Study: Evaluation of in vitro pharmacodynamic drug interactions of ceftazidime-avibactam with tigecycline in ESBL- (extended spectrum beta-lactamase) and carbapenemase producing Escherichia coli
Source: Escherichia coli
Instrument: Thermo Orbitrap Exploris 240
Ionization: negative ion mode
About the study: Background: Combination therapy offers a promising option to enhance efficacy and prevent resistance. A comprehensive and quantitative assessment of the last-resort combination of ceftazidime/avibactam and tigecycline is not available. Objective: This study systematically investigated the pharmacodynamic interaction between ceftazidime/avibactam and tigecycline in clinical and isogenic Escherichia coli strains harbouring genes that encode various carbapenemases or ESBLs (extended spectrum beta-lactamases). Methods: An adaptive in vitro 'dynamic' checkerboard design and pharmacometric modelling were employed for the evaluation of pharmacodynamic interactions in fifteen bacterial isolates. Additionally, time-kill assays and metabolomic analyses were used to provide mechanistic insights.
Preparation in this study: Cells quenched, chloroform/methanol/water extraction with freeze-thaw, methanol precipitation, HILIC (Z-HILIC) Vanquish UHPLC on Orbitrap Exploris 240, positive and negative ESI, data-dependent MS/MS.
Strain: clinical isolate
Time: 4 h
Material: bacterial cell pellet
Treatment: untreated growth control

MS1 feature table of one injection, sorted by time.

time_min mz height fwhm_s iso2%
13.49 236.9882 7.8e4 5 -
13.49 174.9376 7.7e4 4 -
13.50 133.0144 7.6e5 3 -
13.50 106.0412 3.1e5 3 -
13.50 192.9116 2.1e5 10 -
13.50 822.6262 1.9e5 9 -
13.50 216.9096 7.7e4 6 -
13.50 265.1481 7.1e4 6 -
13.52 823.2949 1.3e5 11 -
13.52 439.0968 7.2e4 12 -
13.53 822.9607 2.0e5 11 -
13.53 170.8334 8.1e4 11 -
13.57 155.0019 6.8e5 4 -
13.57 208.9348 5.1e5 62 -
13.57 65.0146 1.5e5 4 -
13.58 73.0296 4.7e5 18 -
13.59 83.0252 4.4e5 4 -
13.59 106.0412 1.9e5 4 -
13.63 278.0007 1.9e5 19 -
13.64 288.9091 8.8e4 17 -
13.65 61.0182 1.9e6 5 -
13.65 313.9312 2.6e5 16 -
13.65 286.9121 2.0e5 17 -
13.65 314.9307 7.2e4 14 -
13.66 258.0386 1.1e5 9 -
13.67 146.9661 4.2e5 3 -
13.70 155.0019 6.7e5 9 -
13.70 146.9661 4.3e5 2 -
13.70 235.9538 2.2e5 24 -
13.71 133.0144 6.8e5 7 -
13.71 232.9248 1.3e5 18 -
13.72 61.0182 1.8e6 4 -
13.72 184.9859 5.8e5 4 -
13.72 83.0252 3.9e5 7 -
13.72 156.9911 3.8e5 19 -
13.72 106.0412 9.9e4 3 -
13.76 250.9817 2.2e5 61 -
13.77 155.0019 7.0e5 2 -
13.80 156.9910 3.6e5 8 -
13.81 83.0252 4.1e5 6 -
13.81 210.9318 1.9e5 62 -
13.83 141.0171 2.0e6 13 -
13.83 61.0182 2.0e6 3 -
13.83 96.9697 3.0e5 23 -
13.84 89.0245 4.0e5 142 -
13.84 808.6227 3.9e5 9 -
13.86 429.0883 7.0e5 17 8
13.86 378.0691 8.4e4 5 -
13.87 340.1130 3.3e5 6 -
13.87 356.0871 1.6e5 5 9
13.87 362.0952 7.5e4 6 -
13.90 119.0171 2.6e5 52 -
13.90 356.1721 9.8e4 24 -
13.91 220.9712 8.4e4 42 -
13.92 155.0019 7.4e5 7 -
13.92 274.1410 1.1e5 5 -
13.94 156.9910 3.5e5 11 -
13.94 306.0656 7.0e4 6 -
13.95 191.0199 6.5e5 3 -
13.95 433.1321 1.4e5 11 -
13.97 427.1241 4.1e5 8 10
13.97 801.3244 1.7e5 5 11
13.97 87.0088 6.9e4 354 -
13.98 411.1503 9.2e5 8 3
13.98 191.0199 8.0e5 4 -
13.98 445.0879 3.6e5 6 42
13.98 306.0767 2.8e5 17 -
13.98 779.3423 2.8e5 4 12
13.98 489.0933 1.8e5 6 -
13.98 97.2931 9.1e4 6 -
13.98 487.1354 8.8e4 7 -
13.99 83.0252 4.5e5 13 -
13.99 205.0355 2.4e5 9 -
13.99 179.0383 1.9e5 9 -
14.00 236.9881 2.3e5 7 -
14.00 386.1214 1.2e5 5 -
14.01 155.0019 7.7e5 4 -
14.01 73.0296 4.9e5 21 -
14.01 263.4755 1.1e5 9 -
14.01 225.0882 1.0e5 9 -
14.01 341.1471 9.0e4 6 -
14.02 505.9886 7.5e5 11 4
14.02 426.0228 1.4e5 13 -
14.02 449.1061 1.4e5 11 -
14.03 61.0183 2.0e6 2 -
14.04 527.9705 7.4e4 7 -
14.06 156.9910 3.6e5 5 -
14.06 235.9537 2.5e5 12 -
14.09 141.0171 1.9e6 5 -
14.09 106.0412 1.6e5 5 -
14.10 286.9121 2.1e5 10 -
14.11 208.9348 5.5e5 12 -
14.11 210.9318 2.2e5 12 -
14.12 141.0171 1.9e6 3 -
14.12 156.9910 3.7e5 21 -
14.12 313.9312 2.9e5 11 -
14.12 288.9091 9.2e4 11 -
14.13 61.0181 2.0e6 10 -
14.13 402.0116 2.4e5 8 -
14.14 272.8833 3.5e5 11 -
14.15 273.8833 7.2e4 11 -
14.17 146.9661 4.5e5 16 -
14.18 141.0171 1.9e6 17 -
14.18 155.0019 7.4e5 9 -
14.18 134.8948 4.3e5 4 -
14.18 60.0174 8.3e4 4 -
14.19 179.1247 7.7e5 2 -
14.20 604.0699 9.1e4 4 -
14.21 620.0533 4.0e5 6 6
14.21 96.9697 2.4e5 195 -
14.22 173.1045 7.4e5 3 -
14.22 309.5234 8.5e4 6 -
14.23 179.0383 1.9e5 14 -
14.23 402.9952 8.3e4 7 -
14.25 264.1022 9.1e4 14 -
14.26 61.0181 2.0e6 6 -
14.26 178.1213 5.6e5 4 -
14.26 73.0295 4.7e5 7 -
14.27 180.1217 1.8e5 9 -
14.27 575.3648 1.4e5 7 -
14.27 395.2335 1.2e5 9 -
14.27 397.2127 9.3e4 9 -
14.27 375.2188 7.8e4 9 -
14.27 255.1076 7.2e4 13 -
14.28 136.0995 7.1e5 4 -
14.28 381.2389 2.5e5 9 -
14.28 359.2569 1.9e5 8 -
14.28 539.3882 1.8e5 7 -
14.28 277.1016 1.2e5 14 -
14.28 131.0827 1.1e5 8 -
14.28 533.3680 8.2e4 6 -
14.28 602.3838 7.0e4 6 -
14.29 133.0144 1.6e6 14 -
14.29 173.1045 1.6e6 8 -
14.29 261.1277 3.6e5 16 -
14.29 162.0982 1.9e5 9 -
14.29 179.1206 9.4e4 4 -
14.30 179.1299 8.5e4 8 -
14.31 742.0678 5.6e5 6 7
14.31 160.0825 9.3e4 15 -
14.33 61.0183 1.9e6 3 -
14.33 184.9858 3.9e5 63 -
14.35 61.0181 2.0e6 3 -
14.35 83.0251 4.1e5 4 -
14.35 179.0383 1.9e5 23 -
14.37 155.0019 7.4e5 7 -
14.38 237.0833 1.0e5 18 -
14.41 83.0251 4.0e5 4 -
14.43 146.9661 6.0e5 9 -
14.44 61.0182 2.0e6 5 -
14.44 155.0019 7.4e5 8 -
14.46 89.0245 3.9e5 23 -
14.48 141.0171 1.8e6 6 -
14.50 133.0144 1.6e6 5 -
14.51 156.9910 3.3e5 3 -
14.54 133.0144 1.9e6 3 -
14.55 444.0566 1.2e5 23 -
14.56 141.0171 1.8e6 2 -
14.57 305.0690 4.7e5 6 -
14.57 235.9538 2.5e5 86 -
14.58 61.0182 1.8e6 4 -
14.58 195.9060 3.7e5 11 -
14.58 611.1446 3.5e5 7 8
14.58 156.9911 3.4e5 4 -
14.59 141.0171 1.8e6 3 -
14.59 166.9753 8.9e5 6 -
14.59 78.9591 5.8e5 4 -
14.59 191.0200 4.0e5 5 -
14.59 272.8834 3.9e5 16 -
14.59 205.0355 2.1e5 6 -
14.59 244.9526 1.5e5 4 -
14.59 192.9116 1.2e5 10 -
14.59 226.9421 8.2e4 4 -
14.60 61.0182 2.0e6 9 -
14.60 246.0621 7.0e5 7 -
14.60 228.0516 2.8e5 7 -
14.60 442.0176 1.8e5 9 -
14.60 115.0038 1.0e5 47 -
14.61 304.0611 7.3e4 6 -
14.64 155.0019 7.5e5 8 -
14.65 156.9910 3.5e5 6 -
14.66 482.9617 1.9e5 11 -
14.67 146.9661 7.0e5 4 -
14.68 61.0182 1.9e6 10 -
14.69 133.0144 1.8e6 7 -
14.69 145.0984 3.7e5 9 -
14.69 233.1216 3.6e5 10 -
14.69 150.1152 1.8e5 4 -
14.69 325.0839 1.8e5 9 8
14.69 249.0956 1.1e5 9 -
14.69 325.2263 7.5e4 9 -
14.70 160.0825 8.2e4 10 -
14.71 141.0171 1.8e6 6 -
14.71 146.9661 7.6e5 6 -
14.72 236.0962 9.6e4 9 -
14.73 363.0354 2.3e5 7 -
14.73 179.0383 1.7e5 6 -
14.74 65.0146 2.1e5 88 -
14.74 106.0412 1.8e5 5 -
14.75 83.0252 4.2e5 10 -
